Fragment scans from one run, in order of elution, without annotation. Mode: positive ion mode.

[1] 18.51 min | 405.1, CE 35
{"data": {"319.3": 71, "361.3": 1000, "362.3": 137}}

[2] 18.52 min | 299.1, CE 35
{"data": {"137.1": 46, "179.0": 616, "203.1": 523, "213.2": 51, "233.1": 1000, "245.1": 385, "263.1": 168, "281.2": 135}}

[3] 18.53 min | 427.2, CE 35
{"data": {"150.1": 41, "161.2": 44, "179.2": 45, "247.2": 48, "295.3": 1000, "305.2": 45, "323.3": 42, "353.2": 56, "383.2": 159, "407.0": 41, "408.2": 161, "409.2": 328}}

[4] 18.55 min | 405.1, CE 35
{"data": {"319.2": 86, "361.2": 1000, "362.2": 168}}

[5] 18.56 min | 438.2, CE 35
{"data": {"241.1": 277, "259.1": 264, "336.7": 43, "359.1": 74, "392.1": 227, "393.1": 51, "394.3": 65, "400.2": 47, "402.5": 282, "403.2": 1000, "415.3": 50, "416.3": 127, "419.3": 52, "420.2": 95, "421.2": 86, "428.9": 53}}

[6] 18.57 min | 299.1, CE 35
{"data": {"179.1": 523, "203.1": 481, "213.1": 220, "231.2": 54, "233.1": 1000, "245.0": 378, "263.1": 164, "281.1": 175}}

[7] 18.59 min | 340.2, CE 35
{"data": {"231.0": 41, "249.0": 1000, "266.7": 65, "304.8": 43}}

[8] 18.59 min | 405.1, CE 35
{"data": {"319.2": 78, "361.3": 1000}}

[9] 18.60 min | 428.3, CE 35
{"data": {"135.1": 247, "156.1": 276, "191.2": 102, "193.2": 272, "209.3": 101, "213.3": 98, "229.2": 87, "231.2": 148, "266.0": 146, "299.2": 135, "346.9": 163, "353.1": 82, "354.2": 156, "365.1": 155, "366.3": 142, "383.1": 131, "384.2": 1000, "393.0": 181, "396.4": 104, "408.2": 161, "410.2": 263, "418.2": 82}}

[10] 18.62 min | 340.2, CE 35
{"data": {"249.0": 1000, "304.8": 49}}

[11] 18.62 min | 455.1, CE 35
{"data": {"185.1": 103, "267.1": 130, "311.2": 228, "329.2": 1000, "353.2": 110, "393.2": 619, "395.2": 659, "437.2": 110}}

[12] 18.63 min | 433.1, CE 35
{"data": {"127.0": 1000, "128.0": 531, "145.1": 57, "162.9": 85, "271.9": 50, "289.0": 55, "289.9": 49, "308.1": 88, "398.1": 43, "416.3": 61}}

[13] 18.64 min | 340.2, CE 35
{"data": {"249.0": 1000, "304.8": 47}}

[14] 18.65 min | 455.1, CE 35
{"data": {"185.1": 97, "267.2": 124, "311.2": 189, "329.2": 1000, "353.3": 119, "393.3": 603, "395.2": 665, "437.2": 118}}

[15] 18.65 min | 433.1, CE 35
{"data": {"127.0": 1000, "128.1": 497, "162.9": 52, "164.0": 48, "290.1": 73, "308.1": 62}}

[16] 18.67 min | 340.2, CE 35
{"data": {"249.0": 1000, "304.9": 46}}

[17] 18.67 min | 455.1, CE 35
{"data": {"185.1": 89, "267.2": 125, "311.2": 194, "329.1": 1000, "353.1": 103, "393.2": 559, "395.2": 589, "437.3": 102}}

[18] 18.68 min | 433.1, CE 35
{"data": {"127.0": 1000, "128.0": 132, "129.1": 318, "145.0": 51, "163.0": 54, "291.2": 41, "309.1": 74}}

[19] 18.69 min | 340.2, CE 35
{"data": {"249.0": 1000, "266.9": 44, "304.8": 52}}

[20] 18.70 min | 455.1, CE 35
{"data": {"185.1": 102, "267.3": 111, "311.1": 219, "329.2": 1000, "353.2": 113, "393.2": 565, "395.2": 653, "437.3": 99}}

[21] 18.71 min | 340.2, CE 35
{"data": {"249.0": 1000, "266.8": 47}}

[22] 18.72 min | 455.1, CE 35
{"data": {"185.0": 78, "267.2": 125, "311.2": 222, "329.1": 1000, "353.2": 96, "393.3": 622, "395.2": 679, "437.2": 111}}

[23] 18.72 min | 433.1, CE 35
{"data": {"127.0": 1000, "128.1": 513, "145.0": 48, "163.1": 68, "289.1": 44, "290.1": 56, "307.2": 41, "308.2": 66}}

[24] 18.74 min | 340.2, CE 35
{"data": {"248.9": 1000, "266.9": 48, "304.8": 45}}

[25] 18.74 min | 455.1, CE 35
{"data": {"185.0": 98, "267.2": 130, "311.2": 215, "329.2": 1000, "353.3": 108, "393.2": 609, "395.2": 623, "437.2": 94}}

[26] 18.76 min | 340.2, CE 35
{"data": {"231.0": 41, "248.9": 1000, "266.9": 45, "304.8": 52}}

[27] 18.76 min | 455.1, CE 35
{"data": {"185.1": 90, "267.1": 114, "311.2": 163, "329.2": 1000, "353.1": 103, "393.2": 553, "395.3": 556, "437.2": 119}}

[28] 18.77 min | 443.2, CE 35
{"data": {"127.0": 56, "128.9": 56, "148.9": 181, "163.0": 51, "241.1": 88, "259.0": 399, "260.3": 60, "261.2": 63, "276.9": 119, "280.6": 170, "281.3": 77, "291.1": 75, "295.0": 1000, "311.0": 312, "314.8": 104, "422.1": 45, "422.8": 226, "425.2": 91}}

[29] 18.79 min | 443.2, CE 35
{"data": {"127.2": 56, "129.0": 72, "148.9": 154, "163.1": 61, "217.0": 57, "241.0": 103, "258.9": 400, "260.7": 69, "277.1": 91, "281.0": 230, "291.0": 72, "295.0": 1000, "310.4": 59, "311.1": 286, "315.1": 86, "399.3": 48, "422.8": 261, "424.2": 41, "425.2": 97}}

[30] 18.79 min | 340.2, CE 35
{"data": {"249.0": 1000, "266.8": 56, "304.9": 46, "320.2": 46, "322.5": 41}}

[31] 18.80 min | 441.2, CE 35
{"data": {"128.9": 93, "147.0": 130, "241.1": 97, "259.0": 494, "277.0": 228, "278.4": 189, "279.1": 155, "295.0": 1000, "308.5": 113, "309.1": 238, "313.1": 97, "326.1": 88, "329.2": 112, "379.2": 247, "381.3": 168, "394.3": 99, "395.3": 237, "396.3": 91, "409.2": 277, "421.0": 194, "422.4": 287, "423.2": 294}}

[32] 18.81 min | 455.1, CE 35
{"data": {"185.1": 88, "267.1": 133, "311.2": 183, "329.2": 1000, "353.3": 120, "393.2": 605, "395.2": 615, "437.2": 134}}

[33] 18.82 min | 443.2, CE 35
{"data": {"128.9": 78, "148.8": 194, "163.0": 72, "216.9": 64, "241.0": 105, "259.1": 357, "261.1": 117, "277.0": 85, "280.7": 275, "290.8": 114, "295.0": 1000, "311.0": 339, "314.7": 121, "323.1": 82, "381.3": 66, "382.4": 88, "383.2": 108, "397.0": 79, "399.1": 302, "422.9": 288, "424.5": 161, "425.2": 262}}

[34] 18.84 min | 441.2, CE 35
{"data": {"258.9": 156, "267.0": 104, "279.2": 122, "295.1": 316, "297.2": 212, "298.3": 120, "308.9": 163, "326.2": 171, "329.2": 534, "339.2": 150, "379.3": 943, "381.1": 1000, "382.2": 110, "394.4": 127, "395.3": 150, "396.3": 172, "397.2": 222, "409.2": 257, "413.2": 110, "422.6": 234, "423.2": 515, "424.1": 152}}

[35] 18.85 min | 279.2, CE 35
{"data": {"114.1": 148, "115.0": 122, "149.1": 44, "219.2": 189, "220.2": 103, "237.3": 44, "261.4": 55, "262.2": 1000, "263.3": 167}}

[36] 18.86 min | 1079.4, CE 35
{"data": {"1040.7": 258, "1042.8": 219, "1045.9": 338, "1046.7": 312, "1050.4": 363, "1051.8": 220, "1053.0": 231, "1054.2": 329, "1055.0": 340, "1056.0": 242, "1057.7": 904, "1059.0": 357, "1059.8": 228, "1060.6": 1000, "1061.9": 591, "1062.7": 374, "1063.6": 437, "1064.8": 631, "1065.8": 487, "1066.5": 391, "1067.7": 429, "1068.9": 674}}

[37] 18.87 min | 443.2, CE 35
{"data": {"258.9": 260, "281.3": 121, "295.1": 334, "323.0": 771, "329.6": 114, "331.1": 187, "357.3": 125, "379.2": 96, "381.2": 357, "382.4": 178, "383.1": 783, "386.7": 96, "397.2": 120, "399.2": 1000, "411.3": 142, "419.6": 106, "423.1": 281, "424.3": 93, "425.1": 656, "426.4": 128, "433.8": 292, "434.7": 190}}

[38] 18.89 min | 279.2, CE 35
{"data": {"114.1": 159, "115.1": 128, "149.0": 48, "219.2": 185, "220.2": 95, "237.1": 52, "262.2": 1000, "263.2": 152}}

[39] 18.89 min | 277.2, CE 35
{"data": {"114.1": 146, "115.0": 95, "217.2": 161, "218.2": 53, "235.1": 51, "260.1": 1000}}

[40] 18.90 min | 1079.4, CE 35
{"data": {"990.7": 143, "1035.8": 150, "1038.9": 207, "1041.4": 214, "1042.5": 165, "1046.2": 346, "1050.0": 150, "1052.8": 194, "1054.5": 204, "1057.2": 415, "1057.8": 651, "1059.0": 258, "1060.6": 739, "1061.8": 469, "1062.7": 352, "1063.5": 187, "1064.2": 288, "1064.8": 583, "1066.1": 1000, "1067.5": 285, "1068.8": 508, "1069.6": 254}}

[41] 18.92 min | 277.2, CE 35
{"data": {"114.1": 130, "115.2": 96, "217.2": 165, "218.3": 59, "235.1": 48, "260.2": 1000}}

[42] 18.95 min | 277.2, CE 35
{"data": {"114.1": 134, "115.2": 104, "147.1": 40, "217.2": 168, "218.2": 62, "235.1": 42, "260.2": 1000}}

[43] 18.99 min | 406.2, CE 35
{"data": {"259.1": 1000, "277.2": 88, "280.3": 60, "354.1": 40, "388.1": 162}}

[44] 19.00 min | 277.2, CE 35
{"data": {"114.1": 120, "115.0": 90, "147.1": 42, "217.2": 153, "218.3": 64, "235.1": 55, "259.1": 45, "260.2": 1000}}

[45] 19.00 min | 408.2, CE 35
{"data": {"229.0": 49, "259.2": 40, "260.5": 69, "261.2": 1000, "279.1": 88, "390.2": 174}}

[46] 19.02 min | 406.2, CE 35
{"data": {"259.2": 1000, "277.2": 89, "388.1": 166}}

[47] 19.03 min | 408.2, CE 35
{"data": {"259.2": 41, "261.1": 1000, "279.2": 78, "390.2": 145}}

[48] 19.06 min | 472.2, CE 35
{"data": {"202.1": 44, "234.2": 95, "309.2": 63, "319.1": 232, "341.1": 103, "349.1": 85, "351.0": 1000, "440.1": 552}}

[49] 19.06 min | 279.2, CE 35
{"data": {"114.1": 128, "115.0": 95, "149.1": 51, "219.2": 159, "220.2": 69, "237.2": 52, "262.2": 1000}}

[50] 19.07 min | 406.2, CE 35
{"data": {"209.1": 91, "259.2": 1000, "277.0": 92, "388.2": 161}}

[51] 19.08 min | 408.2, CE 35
{"data": {"261.1": 1000, "279.2": 85, "390.2": 160}}

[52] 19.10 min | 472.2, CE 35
{"data": {"202.1": 45, "234.1": 88, "309.3": 59, "319.2": 224, "341.2": 87, "349.0": 89, "351.0": 1000, "440.2": 466, "454.2": 44}}

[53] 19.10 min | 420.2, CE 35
{"data": {"273.2": 1000, "402.2": 47}}

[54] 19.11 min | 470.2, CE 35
{"data": {"234.0": 67, "307.2": 56, "317.1": 258, "339.2": 108, "348.4": 47, "349.0": 1000, "438.1": 459, "452.2": 125}}

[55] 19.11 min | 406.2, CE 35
{"data": {"209.2": 390, "259.2": 1000, "277.0": 94, "388.2": 173}}

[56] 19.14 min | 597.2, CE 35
{"data": {"459.2": 317, "477.1": 97, "501.3": 48, "513.3": 83, "525.2": 53, "531.2": 139, "543.2": 75, "561.1": 252, "579.2": 1000}}

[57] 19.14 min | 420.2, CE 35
{"data": {"273.2": 1000, "402.2": 49}}

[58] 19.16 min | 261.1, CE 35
{"data": {"205.1": 1000, "217.0": 41}}

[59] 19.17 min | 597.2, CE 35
{"data": {"459.2": 307, "477.2": 113, "501.1": 53, "513.2": 103, "525.2": 49, "531.1": 161, "543.2": 65, "561.2": 236, "579.2": 1000}}

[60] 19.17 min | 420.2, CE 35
{"data": {"273.2": 1000, "402.2": 44}}

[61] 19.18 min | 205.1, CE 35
{"data": {"188.0": 1000}}

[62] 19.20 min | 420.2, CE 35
{"data": {"273.2": 1000, "402.2": 45}}

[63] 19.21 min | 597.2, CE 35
{"data": {"459.2": 348, "477.2": 113, "501.1": 61, "513.3": 113, "525.2": 48, "531.2": 159, "543.2": 80, "561.2": 274, "578.5": 112, "579.2": 1000}}

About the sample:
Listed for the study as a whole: Medicago truncatula, blank sample
Instrument: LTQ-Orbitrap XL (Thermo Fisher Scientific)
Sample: cultivar: Jemalong A17; tissue: shoot; organism: Medicago truncatula; treatment: 18O-labeled
Study: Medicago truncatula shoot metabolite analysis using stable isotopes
